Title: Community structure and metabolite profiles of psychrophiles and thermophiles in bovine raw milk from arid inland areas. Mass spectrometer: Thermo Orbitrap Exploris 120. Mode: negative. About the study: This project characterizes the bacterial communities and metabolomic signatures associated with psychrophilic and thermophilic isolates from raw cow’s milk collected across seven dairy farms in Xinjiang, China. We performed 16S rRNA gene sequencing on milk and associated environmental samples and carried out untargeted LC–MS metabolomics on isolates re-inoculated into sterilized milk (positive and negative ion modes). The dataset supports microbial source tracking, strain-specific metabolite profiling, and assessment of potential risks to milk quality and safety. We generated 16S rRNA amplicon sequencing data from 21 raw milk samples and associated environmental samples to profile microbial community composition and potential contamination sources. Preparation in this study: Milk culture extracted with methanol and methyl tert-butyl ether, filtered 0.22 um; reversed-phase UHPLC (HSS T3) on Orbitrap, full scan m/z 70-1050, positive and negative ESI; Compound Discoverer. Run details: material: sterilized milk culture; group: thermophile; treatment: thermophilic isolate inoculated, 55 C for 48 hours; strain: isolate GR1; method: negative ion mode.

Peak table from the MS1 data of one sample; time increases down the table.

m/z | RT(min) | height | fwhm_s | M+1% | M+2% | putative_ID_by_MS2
116.9289 | 0.04 | 2.8e6 | 3 | - | - |
117.9290 | 0.04 | 3.3e5 | 3 | - | - |
116.9289 | 0.10 | 2.9e6 | 4 | - | - |
116.9288 | 0.16 | 3.0e6 | 4 | - | - |
117.9290 | 0.17 | 3.6e5 | 8 | - | - |
116.9289 | 0.21 | 2.9e6 | 4 | 11 | - |
116.9289 | 0.26 | 2.9e6 | 1 | - | - |
116.9289 | 0.34 | 2.7e6 | 3 | - | - |
116.9289 | 0.39 | 2.7e6 | 1 | - | - |
117.9290 | 0.39 | 3.2e5 | 4 | - | - |
116.9289 | 0.41 | 2.6e6 | 1 | - | - |
116.9289 | 0.43 | 2.6e6 | 5 | 0 | - |
116.9289 | 0.51 | 2.4e6 | 1 | 0 | - |
116.9289 | 0.55 | 2.4e6 | 2 | - | - |
117.9290 | 0.63 | 2.7e5 | 6 | - | - |
116.9288 | 0.63 | 2.3e6 | 2 | - | - |
170.9431 | 0.67 | 3.3e5 | 2 | - | - | C2H3O5S2-
208.9350 | 0.72 | 5.9e5 | 3 | - | - |
352.8564 | 0.72 | 2.5e5 | 1 | 22 | 74 |
316.8900 | 0.73 | 3.7e5 | 1 | 20 | - |
376.8564 | 0.73 | 3.5e5 | 1 | 25 | 69 |
276.8752 | 0.73 | 3.0e5 | 2 | - | - |
368.8816 | 0.73 | 2.4e5 | 1 | 18 | 56 |
314.8942 | 0.73 | 2.4e5 | 1 | 25 | 13 |
236.9165 | 0.73 | 7.9e6 | 1 | - | - |
290.9040 | 0.73 | 6.3e6 | 1 | - | - |
292.9005 | 0.73 | 3.7e6 | 1 | - | - |
238.9125 | 0.73 | 2.7e6 | 1 | - | - |
178.9454 | 0.73 | 1.6e6 | 1 | - | - |
254.9271 | 0.73 | 1.2e6 | 1 | - | - |
237.9160 | 0.73 | 1.1e6 | 1 | 9 | 30 |
291.9034 | 0.73 | 9.7e5 | 1 | - | - |
256.9230 | 0.73 | 6.7e5 | 1 | - | - |
210.9311 | 0.73 | 6.2e5 | 2 | - | - |
294.8968 | 0.73 | 5.7e5 | 1 | - | - |
318.8854 | 0.73 | 5.3e5 | 1 | 16 | 30 |
128.0356 | 0.73 | 5.1e5 | 1 | 14 | - |
288.9084 | 0.73 | 4.6e5 | 2 | - | - |
293.9000 | 0.73 | 4.6e5 | 2 | - | - |
234.9208 | 0.73 | 4.1e5 | 2 | - | - |
272.8933 | 0.73 | 4.0e5 | 2 | - | - |
274.8896 | 0.73 | 3.5e5 | 1 | - | - |
240.9088 | 0.73 | 2.8e5 | 1 | - | - |
176.9496 | 0.74 | 3.3e6 | 1 | - | - |
212.9265 | 0.74 | 1.9e6 | 1 | - | - |
164.8397 | 0.74 | 1.2e6 | 1 | - | - |
162.8428 | 0.74 | 1.1e6 | 1 | - | - |
214.9230 | 0.74 | 9.4e5 | 1 | - | - |
330.9197 | 0.74 | 6.8e5 | 1 | 25 | 43 |
166.8359 | 0.74 | 6.4e5 | 1 | - | - |
198.9547 | 0.74 | 4.7e5 | 1 | - | - |
177.9492 | 0.74 | 3.2e5 | 1 | - | - |
252.9420 | 0.74 | 3.2e5 | 1 | - | - |
230.8018 | 0.74 | 3.1e5 | 1 | - | - |
252.8386 | 0.74 | 2.9e5 | 1 | - | - |
134.8950 | 0.74 | 7.2e6 | 3 | - | - |
191.0565 | 0.74 | 9.8e5 | 2 | 7 | - | C7H11O6-
135.8951 | 0.74 | 8.3e5 | 2 | 8 | 36 |
258.8377 | 0.74 | 4.5e5 | 1 | - | - |
256.0945 | 0.74 | 4.5e5 | 1 | 10 | - |
180.8601 | 0.74 | 3.6e5 | 1 | - | - |
255.8378 | 0.74 | 3.6e5 | 1 | - | - |
256.8367 | 0.74 | 3.5e5 | 1 | - | - |
254.8365 | 0.74 | 2.8e5 | 1 | - | - |
234.8029 | 0.74 | 2.6e5 | 1 | - | - |
177.8603 | 0.74 | 2.6e5 | 1 | - | - |
168.8325 | 0.74 | 2.4e5 | 1 | - | - |
238.0838 | 0.74 | 2.4e5 | 2 | 15 | - |
136.8920 | 0.75 | 2.5e6 | 3 | - | - |
182.9304 | 0.75 | 1.2e6 | 1 | - | - |
184.9276 | 0.75 | 5.4e5 | 1 | - | - |
189.8618 | 0.75 | 4.5e5 | 1 | - | - |
169.0146 | 0.75 | 3.9e5 | 3 | 9 | - | C7H5O5-
191.8584 | 0.75 | 3.8e5 | 1 | - | - |
317.9229 | 0.75 | 9.7e5 | 1 | - | - |
299.9123 | 0.75 | 5.3e5 | 1 | - | - |
132.9005 | 0.75 | 3.7e5 | 4 | - | - |
216.8808 | 0.75 | 5.2e5 | 1 | - | - |
146.9663 | 0.75 | 4.3e5 | 2 | - | - |
197.8083 | 0.75 | 4.0e5 | 3 | - | - |
195.8113 | 0.75 | 3.3e5 | 3 | - | - |
218.8769 | 0.75 | 2.9e5 | 1 | - | - |
209.9495 | 0.76 | 1.3e7 | 2 | 12 | 14 |
225.9270 | 0.76 | 1.1e6 | 2 | - | - |
243.8998 | 0.77 | 9.4e6 | 2 | 0 | 39 |
244.8975 | 0.77 | 8.7e5 | 2 | 21 | 21 |
247.8927 | 0.77 | 5.4e5 | 2 | - | - |
890.2652 | 0.77 | 2.6e5 | 2 | 35 | 15 |
566.1587 | 0.77 | 1.4e6 | 2 | 23 | 6 |
728.2123 | 0.77 | 4.1e5 | 2 | 32 | 11 |
161.9140 | 0.77 | 3.4e5 | 2 | - | - |
453.0926 | 0.79 | 1.7e6 | 3 | 16 | 4 |
549.1685 | 0.79 | 1.1e6 | 3 | 18 | 5 |
539.1396 | 0.79 | 6.2e5 | 3 | 20 | 36 |
711.2220 | 0.79 | 2.3e5 | 3 | 25 | - |
719.2038 | 0.80 | 1.4e6 | 3 | 28 | 37 |
746.2229 | 0.80 | 4.2e5 | 3 | 30 | 11 |
387.1150 | 0.80 | 1.5e7 | 3 | 15 | 4 |
404.1051 | 0.80 | 1.7e7 | 4 | 14 | 3 |
341.1094 | 0.80 | 1.3e6 | 3 | 14 | 3 |
